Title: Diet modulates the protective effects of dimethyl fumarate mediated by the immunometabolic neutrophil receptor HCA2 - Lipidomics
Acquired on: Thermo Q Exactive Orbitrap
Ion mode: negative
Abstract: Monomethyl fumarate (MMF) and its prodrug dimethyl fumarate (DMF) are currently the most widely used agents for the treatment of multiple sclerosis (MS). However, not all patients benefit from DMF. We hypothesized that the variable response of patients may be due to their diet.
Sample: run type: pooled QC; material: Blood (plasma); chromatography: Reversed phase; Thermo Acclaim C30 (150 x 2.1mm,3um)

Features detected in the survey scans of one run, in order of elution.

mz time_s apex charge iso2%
1166.5283 780 6.5e4 - -
1950.1247 780 6.3e4 - -
916.5701 780 5.4e4 - -
2043.1537 780 4.9e4 - -
1052.5457 780 4.8e4 - -
1711.2555 782 3.8e5 1 43
836.5813 782 3.3e5 1 21
914.6122 782 2.9e5 1 -
992.5525 782 2.8e5 1 33
1834.1280 782 2.6e5 1 86
982.5983 782 2.3e5 1 -
1766.1455 782 2.2e5 1 64
1779.2441 782 2.2e5 1 -
832.6747 782 2.2e5 - -
1060.5381 782 2.1e5 - -
1970.1054 782 1.9e5 1 72
1902.1159 782 1.9e5 1 71
971.6646 782 1.9e5 1 -
2407.8080 782 1.7e5 1 102
1128.5286 782 1.7e5 1 -
917.5864 782 1.5e5 1 -
1192.4557 782 1.5e5 1 -
2038.0884 782 1.4e5 1 63
1131.6035 782 1.4e5 1 -
1001.5917 782 1.4e5 1 -
985.5745 782 1.3e5 1 -
773.5330 782 1.2e5 1 -
2679.7511 782 1.2e5 1 -
1839.1936 782 1.1e5 - -
1916.2307 782 1.0e5 - -
1770.2069 782 9.5e4 1 -
1124.4715 782 8.9e4 - -
2567.8306 782 8.4e4 - -
944.6197 782 8.3e4 1 -
1983.2041 782 8.3e4 - -
1814.1473 782 8.1e4 1 -
1080.5987 782 7.8e4 - -
2106.0772 782 7.5e4 1 100
1773.1779 782 7.5e4 1 -
1952.1257 782 7.2e4 - -
976.5432 782 7.0e4 - -
778.5775 782 6.9e4 - -
1012.6093 782 6.8e4 - -
2815.7228 782 6.7e4 1 -
1080.7853 782 6.1e4 - -
2242.0531 782 5.7e4 - -
1172.4745 782 5.5e4 - -
1240.4612 782 5.4e4 - -
1104.4897 782 5.3e4 - -
1148.5821 782 5.1e4 - -
1044.5316 782 4.8e4 - -
1401.4834 782 4.7e4 - -
1138.4862 782 4.7e4 - -
1335.5671 782 4.6e4 - -
1250.4862 786 2.2e5 1 36
428.0692 786 1.8e5 - -
1847.2303 786 1.7e5 1 59
870.6231 786 1.6e5 - -
686.4254 786 1.2e5 - -
1841.1705 786 1.1e5 1 -
1196.5157 786 1.1e5 - -
640.2721 786 8.7e4 - -
658.3950 786 8.5e4 - -
1396.4180 786 7.6e4 - -
1019.5408 786 7.4e4 - -
1906.1788 786 7.0e4 1 -
1206.4708 786 6.9e4 - -
1274.4596 786 6.2e4 1 -
1342.4455 786 5.7e4 - -
714.4583 786 5.7e4 - -
1974.1575 786 5.7e4 1 -
2018.1049 786 5.6e4 1 -
1045.5316 786 5.2e4 - -
1234.5152 786 4.6e4 - -
1059.6226 789 2.6e5 1 19
1318.4749 789 1.5e5 - -
1127.6088 789 1.5e5 1 -
1186.5630 789 1.3e5 1 -
1162.5166 789 1.3e5 1 47
1028.5448 789 1.1e5 1 -
1119.5760 789 9.2e4 - -
1098.5423 789 9.1e4 1 -
2164.1051 789 8.8e4 - -
810.5669 789 8.3e4 - -
1189.5336 789 8.2e4 - -
1096.5292 789 6.9e4 - -
1512.4871 789 6.2e4 - -
961.5551 789 5.6e4 - -
913.6197 789 5.1e4 - -
797.6054 789 4.6e4 - -
1458.5160 789 3.6e4 - -
1308.5197 791 2.6e5 1 18
1376.5079 791 1.8e5 1 -
1094.5292 791 1.7e5 - -
1444.4978 791 1.1e5 1 -
1254.5496 791 1.1e5 1 -
1121.5480 791 1.1e5 1 -
1386.4651 791 9.9e4 1 -
1332.4924 791 8.2e4 - -
1230.5040 791 8.0e4 1 -
1322.5367 791 7.2e4 1 -
1454.4523 791 6.5e4 - -
1196.5970 791 6.4e4 - -
1263.5844 791 5.9e4 - -
1393.4959 791 4.3e4 - -
1391.5289 791 3.5e4 - -
908.6400 793 1.3e5 1 -
1400.4826 793 6.3e4 - -
1298.4950 793 5.7e4 - -
486.8509 793 5.4e4 - -
1580.4756 793 4.3e4 - -
1536.4571 793 3.2e4 - -
826.6450 795 3.4e5 1 16
780.6384 795 1.8e5 1 -
928.5725 795 8.8e4 1 -
1434.4688 795 3.4e4 - -
1523.4459 795 2.8e4 - -
1480.8923 796 3.1e5 1 86
1211.8041 796 7.6e4 1 -
1548.8784 796 5.2e4 1 68
1165.7978 796 4.4e4 - -
996.5586 796 3.9e4 - -
1646.2321 798 3.2e4 - -
932.5276 798 3.0e4 - -
972.6702 800 6.4e4 - -
796.5507 800 6.3e4 1 -
864.5380 800 3.2e4 - -
1064.5475 800 2.8e4 1 -
818.6220 800 2.7e4 - -
800.6304 802 3.6e5 1 15
777.4749 802 3.1e5 1 12
767.4463 802 3.0e5 1 40
754.6236 802 2.5e5 1 14
776.5636 802 2.3e5 1 -
798.6067 802 1.7e5 1 -
757.4174 802 1.2e5 1 64
950.6155 802 8.5e4 1 -
1198.5675 802 8.1e4 1 -
790.6016 802 7.1e4 1 33
791.4905 802 7.0e4 - -
791.5275 802 4.7e4 - -
844.5517 802 4.1e4 - -
781.4983 802 3.8e4 - -
868.6117 802 3.8e4 - -
997.5643 802 3.6e4 - -
476.7779 802 3.4e4 - -
979.6469 802 3.4e4 - -
926.6154 804 3.7e5 1 18
897.6361 804 2.6e5 1 14
878.4082 804 2.5e5 1 17
994.6031 804 2.3e5 1 17
769.6260 804 1.9e5 1 13
1062.5912 804 1.6e5 1 21
868.3795 804 1.5e5 1 38
965.6242 804 1.4e5 1 -
866.6316 804 1.1e5 1 -
1130.5793 804 1.0e5 1 -
1033.6116 804 9.3e4 1 -
649.5428 804 8.3e4 1 -
892.4234 804 7.8e4 1 -
1101.5996 804 7.1e4 1 -
1140.5329 804 5.6e4 1 -
1319.0216 804 5.6e4 - -
1169.5865 804 5.5e4 1 -
1308.9924 804 5.3e4 - -
1072.5448 804 5.3e4 1 -
408.9080 804 4.9e4 - -
1018.6075 804 4.7e4 1 -
770.5738 804 4.4e4 1 -
540.8234 804 4.4e4 - -
1004.5570 804 4.3e4 1 -
622.5229 804 3.8e4 - -
1237.5758 804 3.8e4 1 -
676.8001 804 3.6e4 - -
554.8391 804 3.4e4 - -
781.4617 804 3.2e4 - -
1276.5087 804 3.0e4 1 -
858.3511 804 2.7e4 - -
394.8916 806 1.2e5 - -
632.5522 806 5.3e4 1 -
1208.5221 806 4.0e4 1 -
608.8119 806 3.8e4 - -
744.5595 809 3.6e5 1 -
812.5474 809 6.6e4 1 -
880.5358 809 3.5e4 - -
635.5083 809 3.3e4 1 -
948.5249 809 3.0e4 - -
891.6064 809 3.0e4 - -
838.6021 812 2.5e5 1 -
1468.8969 812 1.7e5 1 36
1456.8971 812 7.6e4 1 41
842.6339 816 1.5e5 1 25
869.6530 816 1.2e5 1 11
1494.9124 816 9.0e4 1 38
868.6498 816 6.6e4 - -
812.5868 816 6.0e4 1 -
720.3956 816 5.9e4 1 -
710.3665 816 5.5e4 1 40
906.5898 816 5.3e4 1 -
734.4483 816 4.3e4 - -
